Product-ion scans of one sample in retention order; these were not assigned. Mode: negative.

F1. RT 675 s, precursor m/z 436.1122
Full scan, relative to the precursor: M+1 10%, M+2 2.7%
ion 79.9562: 30,
ion 124.0062: 100,
ion 209.7584: 22,
ion 209.7826: 8,
ion 232.2280: 4

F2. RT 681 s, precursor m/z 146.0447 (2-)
ion 77.7325: 12,
ion 77.7572: 8,
ion 77.7679: 7,
ion 102.0548: 100,
ion 121.4525: 14,
ion 121.4782: 8,
ion 121.4989: 13,
ion 121.5198: 7,
ion 128.0341: 38,
ion 146.0448: 21

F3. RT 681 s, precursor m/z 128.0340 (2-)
ion 77.7240: 38,
ion 77.7336: 65,
ion 77.7565: 61,
ion 77.7689: 41,
ion 121.4331: 42,
ion 121.4519: 54,
ion 121.4631: 38,
ion 121.4964: 57,
ion 121.5205: 42,
ion 128.0341: 100

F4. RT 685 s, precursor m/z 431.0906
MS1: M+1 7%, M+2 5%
ion 79.9562: 39,
ion 124.0060: 66,
ion 128.0341: 9,
ion 143.0452: 12,
ion 160.0061: 7,
ion 179.0455: 6,
ion 210.0869: 5,
ion 254.0776: 8,
ion 272.0887: 9,
ion 306.0763: 100

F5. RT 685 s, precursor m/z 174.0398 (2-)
ion 58.0286: 26,
ion 59.0127: 14,
ion 77.7569: 8,
ion 88.0392: 100,
ion 112.0391: 9,
ion 114.0183: 20,
ion 115.0023: 16,
ion 121.4967: 9,
ion 130.0497: 37,
ion 174.0399: 36

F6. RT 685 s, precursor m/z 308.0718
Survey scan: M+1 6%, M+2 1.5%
ion 128.0342: 65,
ion 143.0451: 100,
ion 162.0027: 25,
ion 179.0443: 17,
ion 210.0870: 20,
ion 215.8090: 14,
ion 254.0771: 35,
ion 272.0876: 46,
ion 274.0924: 13,
ion 308.0737: 94

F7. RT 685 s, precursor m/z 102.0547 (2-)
ion 52.1960: 11,
ion 54.7757: 11,
ion 69.0480: 12,
ion 77.7112: 27,
ion 77.7205: 34,
ion 77.7252: 17,
ion 77.7347: 57,
ion 77.7558: 70,
ion 77.7666: 47,
ion 102.0549: 100

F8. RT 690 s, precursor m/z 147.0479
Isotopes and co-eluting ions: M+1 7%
ion 102.0550: 31,
ion 103.0581: 100,
ion 129.0379: 50,
ion 147.0482: 28

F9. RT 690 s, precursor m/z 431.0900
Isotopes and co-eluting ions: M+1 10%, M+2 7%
ion 79.9564: 42,
ion 119.9696: 6,
ion 124.0063: 60,
ion 128.0337: 8,
ion 143.0448: 17,
ion 191.9792: 7,
ion 272.0885: 9,
ion 306.0763: 100,
ion 341.8806: 6

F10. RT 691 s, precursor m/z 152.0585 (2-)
ion 77.7222: 7,
ion 77.7336: 11,
ion 77.7553: 11,
ion 107.0653: 100,
ion 121.4578: 7,
ion 121.4699: 6,
ion 121.4977: 13,
ion 121.5158: 6,
ion 134.0479: 59,
ion 152.0586: 45

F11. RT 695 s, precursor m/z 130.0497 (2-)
ion 58.0286: 78,
ion 77.7322: 21,
ion 77.7551: 21,
ion 88.0392: 100,
ion 121.4329: 17,
ion 121.4574: 25,
ion 121.4713: 14,
ion 121.4830: 14,
ion 121.5023: 24,
ion 121.5210: 14

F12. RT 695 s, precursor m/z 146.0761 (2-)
ion 77.7557: 5,
ion 102.0548: 100,
ion 121.4572: 5,
ion 121.4940: 4,
ion 128.0341: 46

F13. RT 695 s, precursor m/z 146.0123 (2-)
ion 102.0548: 100,
ion 121.4522: 4,
ion 128.0341: 39

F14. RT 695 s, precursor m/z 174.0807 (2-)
ion 58.0286: 28,
ion 59.0126: 15,
ion 71.0127: 7,
ion 88.0392: 100,
ion 112.0391: 6,
ion 114.0184: 20,
ion 115.0025: 16,
ion 130.0497: 34,
ion 156.0291: 7

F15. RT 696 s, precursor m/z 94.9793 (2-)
ion 76.9689: 100,
ion 94.9794: 36

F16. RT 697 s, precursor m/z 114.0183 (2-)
ion 71.0127: 100,
ion 72.0079: 26,
ion 77.7216: 38,
ion 77.7338: 47,
ion 77.7555: 54,
ion 77.7654: 30,
ion 121.4298: 26,
ion 121.4528: 58,
ion 121.4776: 42,
ion 121.4974: 63

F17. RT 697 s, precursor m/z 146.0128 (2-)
ion 102.0548: 100,
ion 128.0341: 44

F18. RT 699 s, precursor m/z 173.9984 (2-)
ion 58.0286: 31,
ion 59.0126: 14,
ion 71.0126: 7,
ion 88.0392: 100,
ion 112.0392: 6,
ion 114.0184: 19,
ion 115.0024: 15,
ion 130.0497: 36,
ion 156.0292: 6

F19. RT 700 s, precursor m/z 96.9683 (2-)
ion 78.9579: 100,
ion 96.9685: 13

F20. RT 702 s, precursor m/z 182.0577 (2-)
ion 77.7352: 4,
ion 78.9579: 100,
ion 182.0581: 5

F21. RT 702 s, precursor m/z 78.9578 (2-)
ion 62.9628: 1,
ion 68.8837: 1,
ion 70.5807: 1,
ion 71.7596: 1,
ion 78.9578: 100,
ion 83.1079: 1,
ion 93.4760: 1

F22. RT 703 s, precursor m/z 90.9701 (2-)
ion 59.9661: 16,
ion 74.9896: 100,
ion 75.9609: 6,
ion 77.7305: 8,
ion 77.7528: 7,
ion 77.7619: 7,
ion 90.9701: 27,
ion 93.0001: 74

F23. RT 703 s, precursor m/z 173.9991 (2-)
ion 58.0286: 29,
ion 59.0126: 14,
ion 71.0126: 7,
ion 88.0392: 100,
ion 96.9918: 4,
ion 112.0391: 6,
ion 114.0184: 19,
ion 115.0024: 17,
ion 130.0498: 36,
ion 156.0292: 7

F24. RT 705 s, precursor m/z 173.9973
ion 58.0286: 29,
ion 59.0126: 14,
ion 71.0126: 7,
ion 88.0392: 100,
ion 96.9918: 4,
ion 112.0391: 6,
ion 114.0184: 18,
ion 115.0024: 15,
ion 130.0497: 34,
ion 156.0292: 7

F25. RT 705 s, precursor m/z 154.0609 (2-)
ion 77.7206: 7,
ion 77.7305: 7,
ion 77.7592: 7,
ion 81.0444: 8,
ion 93.0446: 43,
ion 110.0711: 13,
ion 121.4492: 9,
ion 121.4794: 7,
ion 137.0346: 35,
ion 154.0611: 100

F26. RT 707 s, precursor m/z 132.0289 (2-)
ion 71.0126: 19,
ion 77.7324: 8,
ion 77.7571: 7,
ion 88.0392: 100,
ion 114.0185: 5,
ion 115.0024: 26,
ion 121.4560: 6,
ion 121.4724: 7,
ion 121.4941: 8,
ion 132.0290: 32

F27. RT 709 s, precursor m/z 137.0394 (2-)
ion 74.0228: 20,
ion 77.7212: 12,
ion 77.7329: 19,
ion 77.7543: 13,
ion 77.7690: 13,
ion 92.0462: 100,
ion 119.0164: 22,
ion 121.4590: 18,
ion 121.4987: 26,
ion 137.0395: 33

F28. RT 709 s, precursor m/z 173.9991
ion 58.0286: 29,
ion 59.0126: 15,
ion 71.0126: 6,
ion 88.0392: 100,
ion 112.0393: 7,
ion 114.0184: 19,
ion 115.0024: 16,
ion 130.0497: 35,
ion 156.0291: 7

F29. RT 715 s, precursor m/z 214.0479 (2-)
ion 77.7352: 5,
ion 77.7574: 5,
ion 77.7674: 5,
ion 78.9578: 100,
ion 121.4507: 8,
ion 121.4754: 6,
ion 121.4945: 6,
ion 140.0107: 65,
ion 152.9946: 20,
ion 214.0479: 76

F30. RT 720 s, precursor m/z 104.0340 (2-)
ion 72.0079: 50,
ion 74.0236: 100,
ion 77.7251: 8,
ion 77.7366: 12,
ion 77.7573: 13,
ion 77.7667: 7,
ion 104.0341: 35,
ion 121.4606: 12,
ion 121.4835: 8,
ion 121.5006: 16

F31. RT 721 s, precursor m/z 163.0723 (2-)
ion 77.7355: 9,
ion 77.7573: 14,
ion 77.7666: 9,
ion 100.0554: 35,
ion 118.0788: 10,
ion 121.4492: 12,
ion 121.4733: 14,
ion 121.5034: 11,
ion 145.0491: 26,
ion 163.0724: 100

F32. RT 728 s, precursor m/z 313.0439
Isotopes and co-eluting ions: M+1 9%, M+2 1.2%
ion 78.9579: 76,
ion 96.9684: 100,
ion 138.9790: 21,
ion 313.0441: 38

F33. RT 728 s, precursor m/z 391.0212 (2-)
ion 77.7570: 28,
ion 78.9579: 100,
ion 121.4519: 24,
ion 121.4745: 19,
ion 121.5027: 24,
ion 156.9353: 25,
ion 210.1669: 21,
ion 354.9988: 19,
ion 373.0098: 22,
ion 391.0203: 30

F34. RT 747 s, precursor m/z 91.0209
ion 59.9661: 12,
ion 74.9896: 100,
ion 75.9610: 4,
ion 77.7207: 5,
ion 77.7346: 11,
ion 77.7547: 8,
ion 77.7609: 4,
ion 77.7666: 4,
ion 91.0209: 10

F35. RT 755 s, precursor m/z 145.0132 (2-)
ion 77.7223: 57,
ion 77.7278: 39,
ion 77.7363: 86,
ion 77.7560: 97,
ion 77.7671: 65,
ion 121.4378: 41,
ion 121.4540: 100,
ion 121.4820: 67,
ion 121.5040: 72,
ion 121.5248: 40

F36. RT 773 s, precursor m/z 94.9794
ion 76.9689: 100,
ion 94.9794: 35

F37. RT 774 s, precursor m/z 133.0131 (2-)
ion 71.0126: 75,
ion 72.9920: 17,
ion 77.7248: 21,
ion 77.7334: 26,
ion 77.7601: 31,
ion 115.0024: 100,
ion 121.4566: 45,
ion 121.4892: 22,
ion 121.4971: 27,
ion 133.0134: 36

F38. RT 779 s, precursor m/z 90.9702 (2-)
ion 59.9660: 16,
ion 74.9896: 100,
ion 77.7213: 5,
ion 77.7317: 6,
ion 77.7371: 5,
ion 77.7554: 10,
ion 77.7687: 7,
ion 90.9701: 39,
ion 93.0001: 76

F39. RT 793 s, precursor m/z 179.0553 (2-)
ion 71.0126: 17,
ion 85.0281: 16,
ion 87.0076: 77,
ion 99.0071: 17,
ion 117.0180: 18,
ion 121.4555: 20,
ion 121.4975: 19,
ion 125.0229: 13,
ion 161.0446: 73,
ion 179.0551: 100

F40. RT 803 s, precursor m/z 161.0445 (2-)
ion 59.0126: 13,
ion 77.7573: 22,
ion 77.7677: 16,
ion 85.0282: 27,
ion 87.0076: 14,
ion 121.4599: 19,
ion 121.4765: 16,
ion 121.4983: 26,
ion 121.5201: 14,
ion 161.0445: 100

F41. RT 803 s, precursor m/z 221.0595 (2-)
ion 77.7215: 31,
ion 77.7314: 34,
ion 77.7549: 43,
ion 77.7674: 39,
ion 120.0115: 45,
ion 121.4591: 30,
ion 121.4796: 28,
ion 121.4936: 38,
ion 134.0270: 100,
ion 221.0600: 35

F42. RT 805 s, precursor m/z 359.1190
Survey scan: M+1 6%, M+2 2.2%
ion 86.9601: 9,
ion 162.9652: 7,
ion 179.0552: 100,
ion 191.7990: 7,
ion 301.8568: 18

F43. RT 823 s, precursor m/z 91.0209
ion 59.9660: 12,
ion 74.9896: 100,
ion 75.9608: 5,
ion 77.7228: 5,
ion 77.7350: 10,
ion 77.7553: 7,
ion 77.7699: 5,
ion 91.0208: 9

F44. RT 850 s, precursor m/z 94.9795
ion 76.9689: 100,
ion 94.9794: 35

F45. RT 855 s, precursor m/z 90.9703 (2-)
ion 59.9661: 16,
ion 74.9896: 100,
ion 75.9608: 7,
ion 77.7386: 6,
ion 77.7580: 9,
ion 90.9702: 46,
ion 93.0001: 69

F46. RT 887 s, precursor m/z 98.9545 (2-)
ion 77.7271: 2,
ion 77.7372: 4,
ion 77.7474: 1,
ion 77.7525: 2,
ion 77.7596: 3,
ion 77.7731: 1,
ion 81.9520: 13,
ion 81.9606: 2,
ion 98.9548: 100,
ion 116.9337: 1

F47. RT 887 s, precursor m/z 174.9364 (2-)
ion 76.9688: 32,
ion 77.7384: 8,
ion 77.7627: 7,
ion 94.9793: 22,
ion 96.9587: 7,
ion 121.4581: 8,
ion 121.4793: 6,
ion 121.5057: 10,
ion 156.9257: 82,
ion 174.9363: 100

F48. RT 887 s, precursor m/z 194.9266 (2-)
ion 96.9589: 100

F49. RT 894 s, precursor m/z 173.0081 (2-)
ion 77.7245: 12,
ion 77.7585: 18,
ion 77.7701: 13,
ion 85.0283: 100,
ion 111.0077: 14,
ion 121.4579: 20,
ion 121.4865: 9,
ion 121.4972: 12,
ion 129.0181: 28,
ion 154.9465: 24

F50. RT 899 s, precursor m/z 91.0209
ion 59.9662: 10,
ion 74.9896: 100,
ion 75.9610: 6,
ion 77.7273: 5,
ion 77.7390: 7,
ion 77.7597: 10,
ion 77.7687: 5,
ion 91.0207: 11

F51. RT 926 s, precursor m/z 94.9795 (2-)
ion 76.9689: 100,
ion 94.9794: 38

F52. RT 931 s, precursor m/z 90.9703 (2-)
ion 59.9661: 16,
ion 74.9896: 100,
ion 75.9612: 7,
ion 77.7233: 5,
ion 77.7341: 6,
ion 77.7591: 10,
ion 90.9702: 51,
ion 93.0002: 67

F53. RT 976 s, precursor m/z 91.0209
ion 59.9661: 10,
ion 74.9896: 100,
ion 75.9609: 6,
ion 77.7264: 6,
ion 77.7389: 10,
ion 77.7577: 7,
ion 77.7636: 6,
ion 77.7744: 6,
ion 91.0209: 11

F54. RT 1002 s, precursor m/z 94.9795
ion 76.9689: 100,
ion 94.9794: 35

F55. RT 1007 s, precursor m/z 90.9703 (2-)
ion 59.9661: 16,
ion 74.9896: 100,
ion 75.9609: 6,
ion 77.7227: 4,
ion 77.7366: 7,
ion 77.7565: 7,
ion 77.7678: 6,
ion 90.9702: 49,
ion 93.0001: 68

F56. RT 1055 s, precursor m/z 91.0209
ion 59.9661: 7,
ion 74.9896: 100,
ion 75.9609: 6,
ion 77.7269: 5,
ion 77.7384: 10,
ion 77.7586: 7,
ion 77.7728: 5,
ion 91.0208: 10

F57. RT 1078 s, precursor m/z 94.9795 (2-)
ion 76.9688: 100,
ion 94.9794: 34

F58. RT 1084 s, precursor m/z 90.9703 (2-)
ion 59.9661: 15,
ion 74.9896: 100,
ion 75.9610: 8,
ion 77.7329: 7,
ion 77.7557: 7,
ion 90.9702: 47,
ion 93.0001: 73

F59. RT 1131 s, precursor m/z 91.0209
ion 59.9662: 9,
ion 74.9896: 100,
ion 75.9611: 5,
ion 77.7241: 4,
ion 77.7362: 9,
ion 77.7584: 7,
ion 77.7647: 5,
ion 77.7732: 4,
ion 91.0208: 12

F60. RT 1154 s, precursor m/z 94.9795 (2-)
ion 76.9689: 100,
ion 94.9794: 33

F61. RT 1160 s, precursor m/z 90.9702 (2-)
ion 59.9661: 14,
ion 74.9896: 100,
ion 75.9610: 6,
ion 77.7382: 8,
ion 77.7579: 4,
ion 77.7636: 5,
ion 90.9702: 49,
ion 93.0001: 77

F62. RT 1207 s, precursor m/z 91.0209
ion 59.9661: 11,
ion 74.9896: 100,
ion 75.9609: 6,
ion 77.7404: 6,
ion 77.7585: 5,
ion 77.7643: 4,
ion 91.0207: 10

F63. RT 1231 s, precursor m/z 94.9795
ion 76.9689: 100,
ion 94.9795: 34

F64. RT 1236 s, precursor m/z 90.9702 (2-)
ion 59.9661: 15,
ion 74.9895: 100,
ion 75.9610: 6,
ion 77.7287: 5,
ion 77.7376: 5,
ion 77.7646: 8,
ion 77.7764: 4,
ion 90.9702: 53,
ion 93.0001: 72

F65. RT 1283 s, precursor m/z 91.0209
ion 59.9660: 8,
ion 74.9896: 100,
ion 75.9610: 5,
ion 77.7238: 6,
ion 77.7388: 5,
ion 77.7601: 8,
ion 77.7720: 4,
ion 91.0209: 13

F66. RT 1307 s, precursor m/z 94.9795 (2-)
ion 76.9689: 100,
ion 94.9794: 35

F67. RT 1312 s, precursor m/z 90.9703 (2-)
ion 59.9661: 16,
ion 74.9896: 100,
ion 75.9610: 6,
ion 77.7260: 5,
ion 77.7359: 8,
ion 77.7596: 8,
ion 77.7719: 5,
ion 90.9702: 48,
ion 93.0001: 65

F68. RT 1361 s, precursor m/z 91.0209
ion 59.9661: 10,
ion 74.9896: 100,
ion 75.9609: 6,
ion 77.7395: 8,
ion 77.7639: 7,
ion 91.0208: 9

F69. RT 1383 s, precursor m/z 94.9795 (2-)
ion 76.9689: 100,
ion 94.9795: 35

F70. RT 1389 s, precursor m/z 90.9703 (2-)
ion 59.9661: 15,
ion 74.9896: 100,
ion 75.9609: 5,
ion 77.7421: 5,
ion 77.7600: 5,
ion 77.7680: 5,
ion 77.7728: 4,
ion 90.9702: 52,
ion 93.0001: 70

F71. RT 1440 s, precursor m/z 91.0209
ion 59.9661: 10,
ion 74.9896: 100,
ion 77.7335: 6,
ion 77.7562: 7,
ion 91.0208: 11

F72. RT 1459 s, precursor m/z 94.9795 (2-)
ion 76.9689: 100,
ion 94.9795: 37

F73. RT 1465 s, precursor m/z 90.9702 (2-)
ion 59.9660: 15,
ion 74.9896: 100,
ion 75.9610: 7,
ion 77.7376: 7,
ion 77.7582: 6,
ion 77.7699: 4,
ion 90.9702: 32,
ion 93.0001: 69

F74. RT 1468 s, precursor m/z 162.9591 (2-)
ion 56.9946: 92,
ion 77.7620: 19,
ion 121.4576: 18,
ion 121.4808: 17,
ion 121.4991: 12,
ion 121.5095: 12,
ion 122.9664: 100,
ion 140.9771: 12,
ion 162.9594: 17,
ion 166.9563: 42

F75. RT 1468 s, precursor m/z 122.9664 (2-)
ion 56.9945: 39,
ion 59.9840: 51,
ion 77.7243: 30,
ion 77.7376: 98,
ion 77.7503: 28,
ion 77.7604: 92,
ion 77.7711: 62,
ion 77.7774: 26,
ion 121.4168: 25,
ion 121.4581: 100

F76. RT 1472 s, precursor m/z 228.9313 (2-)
ion 56.9946: 15,
ion 59.9841: 12,
ion 77.7384: 6,
ion 77.7585: 10,
ion 121.4581: 11,
ion 121.4818: 8,
ion 121.4993: 9,
ion 188.9385: 100,
ion 206.9487: 15,
ion 228.9312: 8

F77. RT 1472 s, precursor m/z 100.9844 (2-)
ion 53.9970: 26,
ion 56.9946: 81,
ion 60.9917: 44,
ion 77.7221: 60,
ion 77.7271: 48,
ion 77.7335: 100,
ion 77.7455: 33,
ion 77.7598: 85,
ion 77.7686: 80,
ion 77.7778: 29

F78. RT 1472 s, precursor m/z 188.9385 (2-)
ion 56.9946: 36,
ion 59.9841: 32,
ion 77.7355: 25,
ion 77.7573: 21,
ion 77.7723: 14,
ion 121.4627: 23,
ion 121.4865: 15,
ion 121.5055: 29,
ion 188.9387: 100,
ion 206.9485: 25

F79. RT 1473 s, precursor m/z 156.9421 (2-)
ion 77.7352: 5,
ion 77.7581: 6,
ion 90.9702: 100,
ion 121.4553: 5,
ion 121.4811: 6,
ion 121.4998: 6,
ion 156.9419: 7

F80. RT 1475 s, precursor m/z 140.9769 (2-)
ion 77.7300: 35,
ion 77.7388: 88,
ion 77.7584: 34,
ion 77.7638: 55,
ion 77.7747: 34,
ion 121.4394: 40,
ion 121.4662: 72,
ion 121.4845: 77,
ion 121.5063: 100,
ion 121.5272: 43

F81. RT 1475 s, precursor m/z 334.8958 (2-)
ion 56.9946: 44,
ion 77.7349: 27,
ion 77.7588: 35,
ion 121.4357: 22,
ion 121.4558: 32,
ion 121.5024: 40,
ion 188.9392: 46,
ion 294.9032: 100,
ion 312.9130: 24,
ion 334.8958: 89

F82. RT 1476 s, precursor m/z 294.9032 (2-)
ion 56.9944: 15,
ion 59.9839: 16,
ion 77.7354: 20,
ion 77.7574: 17,
ion 121.4534: 14,
ion 121.4780: 15,
ion 121.5077: 18,
ion 188.9386: 100,
ion 206.9490: 15,
ion 294.9035: 48

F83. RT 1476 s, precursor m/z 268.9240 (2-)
ion 56.9947: 15,
ion 77.7370: 18,
ion 77.7565: 11,
ion 77.7620: 9,
ion 121.4611: 20,
ion 121.4778: 12,
ion 121.5003: 18,
ion 188.9387: 58,
ion 210.0777: 20,
ion 228.9313: 100

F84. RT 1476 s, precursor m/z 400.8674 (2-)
ion 56.9945: 36,
ion 77.7387: 33,
ion 77.7596: 48,
ion 77.7691: 27,
ion 121.4635: 36,
ion 121.5041: 54,
ion 188.9388: 32,
ion 210.0695: 53,
ion 294.9030: 73,
ion 400.8677: 100

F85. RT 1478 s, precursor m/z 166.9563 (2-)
ion 77.7249: 45,
ion 77.7346: 45,
ion 77.7400: 38,
ion 77.7574: 53,
ion 77.7699: 57,
ion 121.4405: 44,
ion 121.4596: 100,
ion 121.4796: 53,
ion 121.5041: 91,
ion 121.5286: 30

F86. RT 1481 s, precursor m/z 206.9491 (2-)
ion 77.7396: 61,
ion 77.7595: 92,
ion 77.7652: 42,
ion 77.7737: 42,
ion 121.4342: 43,
ion 121.4558: 66,
ion 121.4784: 55,
ion 121.5050: 100,
ion 188.9384: 47,
ion 213.4316: 52

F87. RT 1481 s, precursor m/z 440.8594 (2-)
ion 56.9945: 22,
ion 77.7242: 18,
ion 77.7603: 18,
ion 121.4560: 27,
ion 121.4972: 22,
ion 188.9385: 39,
ion 209.7202: 35,
ion 294.9031: 17,
ion 400.8672: 100,
ion 440.8596: 31

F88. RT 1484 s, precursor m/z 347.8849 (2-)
ion 77.7390: 22,
ion 77.7692: 22,
ion 121.4361: 23,
ion 121.4553: 31,
ion 121.5005: 44,
ion 121.5252: 22,
ion 188.9386: 100,
ion 210.4177: 36,
ion 294.9033: 64,
ion 400.8674: 55

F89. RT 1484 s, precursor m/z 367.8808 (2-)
ion 77.7352: 52,
ion 77.7709: 59,
ion 121.4561: 61,
ion 121.4791: 51,
ion 121.5081: 60,
ion 121.5253: 47,
ion 188.9395: 100,
ion 210.4066: 55,
ion 294.9029: 47,
ion 400.8697: 61

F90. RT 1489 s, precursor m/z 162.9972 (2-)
ion 56.9946: 84,
ion 59.9840: 7,
ion 60.9918: 4,
ion 122.9664: 100,
ion 140.9770: 15,
ion 166.9564: 17

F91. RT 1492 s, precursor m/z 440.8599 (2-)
ion 56.9946: 22,
ion 77.7363: 7,
ion 121.4565: 6,
ion 121.4851: 6,
ion 121.5079: 7,
ion 188.9385: 38,
ion 208.8170: 7,
ion 294.9027: 16,
ion 400.8675: 100,
ion 440.8599: 31

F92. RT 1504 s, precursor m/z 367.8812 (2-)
ion 77.7241: 52,
ion 77.7391: 67,
ion 77.7609: 88,
ion 77.7729: 52,
ion 121.4402: 50,
ion 121.4581: 100,
ion 121.5005: 79,
ion 121.5243: 50,
ion 188.9381: 55,
ion 210.4178: 98

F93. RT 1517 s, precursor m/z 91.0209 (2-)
ion 59.9660: 17,
ion 74.9896: 100,
ion 75.9608: 7,
ion 77.7251: 5,
ion 77.7380: 7,
ion 77.7611: 5,
ion 77.7712: 5,
ion 91.0210: 10,
ion 93.0001: 69

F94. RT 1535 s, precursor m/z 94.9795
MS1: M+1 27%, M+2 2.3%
ion 76.9689: 100,
ion 94.9795: 37

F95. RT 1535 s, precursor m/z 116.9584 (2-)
ion 60.9919: 99,
ion 77.7268: 46,
ion 77.7407: 66,
ion 77.7496: 39,
ion 77.7610: 95,
ion 77.7720: 70,
ion 99.9245: 64,
ion 121.4589: 100,
ion 121.4870: 78,
ion 121.5093: 83

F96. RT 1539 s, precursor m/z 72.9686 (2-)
ion 58.1581: 15,
ion 77.7070: 18,
ion 77.7165: 18,
ion 77.7221: 25,
ion 77.7266: 51,
ion 77.7371: 77,
ion 77.7473: 35,
ion 77.7523: 22,
ion 77.7599: 100,
ion 77.7728: 43

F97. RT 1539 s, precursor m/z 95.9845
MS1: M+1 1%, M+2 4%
ion 59.8710: 12,
ion 77.7135: 14,
ion 77.7233: 26,
ion 77.7322: 30,
ion 77.7381: 51,
ion 77.7476: 28,
ion 77.7601: 53,
ion 77.7719: 21,
ion 77.7923: 13,
ion 77.9685: 100

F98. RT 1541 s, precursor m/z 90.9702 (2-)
ion 59.9660: 13,
ion 74.9896: 100,
ion 75.9609: 7,
ion 77.7386: 4,
ion 77.7584: 7,
ion 90.9701: 29,
ion 93.0001: 67

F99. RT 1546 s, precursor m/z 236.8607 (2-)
ion 59.9840: 27,
ion 72.9685: 39,
ion 77.7376: 12,
ion 77.7592: 13,
ion 77.7710: 10,
ion 121.4636: 12,
ion 121.4814: 10,
ion 121.5048: 14,
ion 121.5279: 8,
ion 236.8607: 100

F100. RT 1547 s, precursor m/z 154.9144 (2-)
ion 59.9840: 33,
ion 77.7243: 47,
ion 77.7393: 49,
ion 77.7619: 60,
ion 77.7687: 35,
ion 77.7740: 34,
ion 121.4594: 100,
ion 121.4780: 37,
ion 121.5036: 100,
ion 121.5267: 47

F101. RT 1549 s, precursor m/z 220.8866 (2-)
ion 56.9945: 28,
ion 59.9841: 34,
ion 77.7247: 15,
ion 77.7345: 13,
ion 77.7567: 16,
ion 77.7692: 15,
ion 121.4593: 30,
ion 121.4789: 16,
ion 121.5034: 31,
ion 220.8867: 100

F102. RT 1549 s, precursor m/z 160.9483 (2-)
ion 60.9919: 100,
ion 72.9686: 37,
ion 77.7239: 17,
ion 77.7395: 24,
ion 77.7572: 25,
ion 77.7702: 25,
ion 121.4593: 46,
ion 121.4814: 32,
ion 121.5067: 36,
ion 121.5210: 16

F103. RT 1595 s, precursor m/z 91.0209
ion 59.9660: 10,
ion 74.9896: 100,
ion 75.9610: 5,
ion 77.7264: 4,
ion 77.7590: 7,
ion 77.7698: 4,
ion 91.0209: 10

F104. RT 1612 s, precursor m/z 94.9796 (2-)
ion 58.9707: 6,
ion 76.9689: 100,
ion 94.9795: 37

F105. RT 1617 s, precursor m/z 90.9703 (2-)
ion 59.9661: 17,
ion 74.9896: 100,
ion 75.9610: 8,
ion 77.7369: 7,
ion 77.7578: 5,
ion 90.9702: 38,
ion 93.0002: 68

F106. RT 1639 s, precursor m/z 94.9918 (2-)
ion 58.9708: 6,
ion 76.9689: 100,
ion 94.9918: 52

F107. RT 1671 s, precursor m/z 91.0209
ion 59.9661: 9,
ion 74.9896: 100,
ion 75.9610: 5,
ion 77.7392: 4,
ion 77.7599: 6,
ion 91.0209: 11

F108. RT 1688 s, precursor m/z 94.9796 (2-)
ion 58.9707: 6,
ion 76.9689: 100,
ion 94.9795: 36

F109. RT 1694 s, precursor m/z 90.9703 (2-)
ion 59.9661: 15,
ion 74.9896: 100,
ion 75.9608: 7,
ion 77.7405: 6,
ion 90.9702: 33,
ion 93.0001: 66

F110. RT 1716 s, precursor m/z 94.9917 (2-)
ion 58.9707: 6,
ion 76.9689: 100,
ion 94.9918: 57

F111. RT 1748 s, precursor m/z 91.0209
ion 59.9661: 10,
ion 74.9896: 100,
ion 77.7279: 4,
ion 77.7389: 5,
ion 77.7628: 4,
ion 91.0207: 12

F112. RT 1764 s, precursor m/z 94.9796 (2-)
ion 58.9707: 6,
ion 76.9689: 100,
ion 94.9795: 35

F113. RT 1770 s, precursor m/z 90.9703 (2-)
ion 59.9661: 15,
ion 74.9896: 100,
ion 75.9609: 6,
ion 77.7435: 4,
ion 77.7651: 6,
ion 90.9701: 40,
ion 93.0001: 66

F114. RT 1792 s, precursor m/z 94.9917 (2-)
ion 58.9707: 6,
ion 76.9689: 100,
ion 94.9917: 65

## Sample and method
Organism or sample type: Homo sapiens
Instrument: Thermo Q Exactive HF hybrid Orbitrap
Preparation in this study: Lipid extraction (Vorkas method), dried and resolubilized in isopropanol:acetonitrile:water; UPLC-MS/MS on CSH-C18 column, Q Exactive HF, polarity switching, data-dependent Top 10; LipidBlast search.
Study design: Pancreatic cancer cells were treated with the glutamine antagonist DON or vehicle to test how broad glutamine antagonism affects metabolism. Lipidomics of treated cells examined changes in membrane lipids.
This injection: treatment: DON (6-diazo-5-oxo-L-norleucine); material: cultured PDAC cells; chromatography: HILIC; WatersTM CSH-C18 (2.1 x100 mm, 1.7 μm)
Data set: Targeting Pancreatic Cancer Metabolic Dependencies through Glutamine Antagonism (Lipidomics-human)
